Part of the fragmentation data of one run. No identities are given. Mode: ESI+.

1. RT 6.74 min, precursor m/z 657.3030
strong (>30%): 95.053 187.151 197.116 218.912 233.148 235.128 270.314 299.135 334.271 338.126 349.267 377.135 388.944 392.200 401.206 435.197 437.263 463.252 557.512 639.318 654.401 655.234

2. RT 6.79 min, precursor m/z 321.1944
strong (>30%): 319.223
medium (5-30%): 97.097 111.083 159.120 161.132 171.117 175.157 183.075 204.072 215.138 219.126 227.140 233.111 243.175 251.134 256.712 263.164 263.203 266.169 272.101 277.090 287.175

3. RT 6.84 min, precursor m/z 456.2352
strong (>30%): 123.078 136.921 142.085 149.060 152.043 153.098 175.055 191.053 191.108 226.918 237.081 250.066 256.043 279.194 317.212 327.217 379.150 397.185 398.287 417.239 439.295 454.299

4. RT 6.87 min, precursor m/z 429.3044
strong (>30%): 109.103 158.961 159.970 161.097 163.114 164.068 175.112 219.102 226.960 261.138 264.046 281.110 305.240 344.880 350.063 356.718 362.879 386.192 410.147 427.208 427.287 427.353

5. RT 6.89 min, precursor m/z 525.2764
strong (>30%): 396.215
medium (5-30%): 115.074 121.099 158.961 164.106 193.119 209.125 214.928 251.153 254.076 276.028 299.111 316.132 335.896 346.220 364.078 397.220 399.234 443.150 522.309 522.360 523.257

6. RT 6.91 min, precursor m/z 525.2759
strong (>30%): 396.214
medium (5-30%): 127.113 164.106 165.113 212.046 214.080 223.136 252.129 257.146 292.093 295.138 369.153 374.229 397.216 423.240 500.491 522.348 523.299 523.355
weak (<5%): 226.951 341.107 391.250

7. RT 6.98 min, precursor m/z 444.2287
strong (>30%): 366.211 367.212 368.212 394.196 398.233 399.231
medium (5-30%): 102.040 104.998 119.077 255.133 264.933 281.144 356.204 367.137 384.222 388.213 403.256 406.689 408.119 416.247 424.281 441.304

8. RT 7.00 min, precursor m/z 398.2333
strong (>30%): 213.097 395.313
medium (5-30%): 121.062 123.080 137.024 189.058 197.077 203.093 205.077 223.130 256.164 262.162 263.126 341.265 357.147 361.172 382.319 396.313

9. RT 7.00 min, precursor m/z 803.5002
strong (>30%): 444.243
medium (5-30%): 382.272 398.238 445.245 446.245
weak (<5%): 383.272 399.241 416.245 448.237

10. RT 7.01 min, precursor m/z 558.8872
strong (>30%): 379.264 379.766
medium (5-30%): 347.237 347.740 348.245 363.250 363.752 364.254 380.267 380.762 381.262
weak (<5%): 184.111 193.111 374.153

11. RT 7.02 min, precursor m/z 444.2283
strong (>30%): 366.209 398.236
medium (5-30%): 122.099 135.076 202.124 232.062 268.933 269.135 277.114 285.176 290.147 295.125 296.103 296.127 305.863 367.217 382.424 384.222 404.865 413.221 418.419 426.259

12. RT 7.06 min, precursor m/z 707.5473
strong (>30%): 348.288 382.273
medium (5-30%): 349.290 383.275
weak (<5%): 384.279

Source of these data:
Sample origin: Cyanobacteria
Acquired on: maXis
Preparation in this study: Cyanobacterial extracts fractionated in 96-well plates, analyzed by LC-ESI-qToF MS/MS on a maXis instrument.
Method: LC-ESI-qToF MS/MS, maXis
Data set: Cyanobacteria
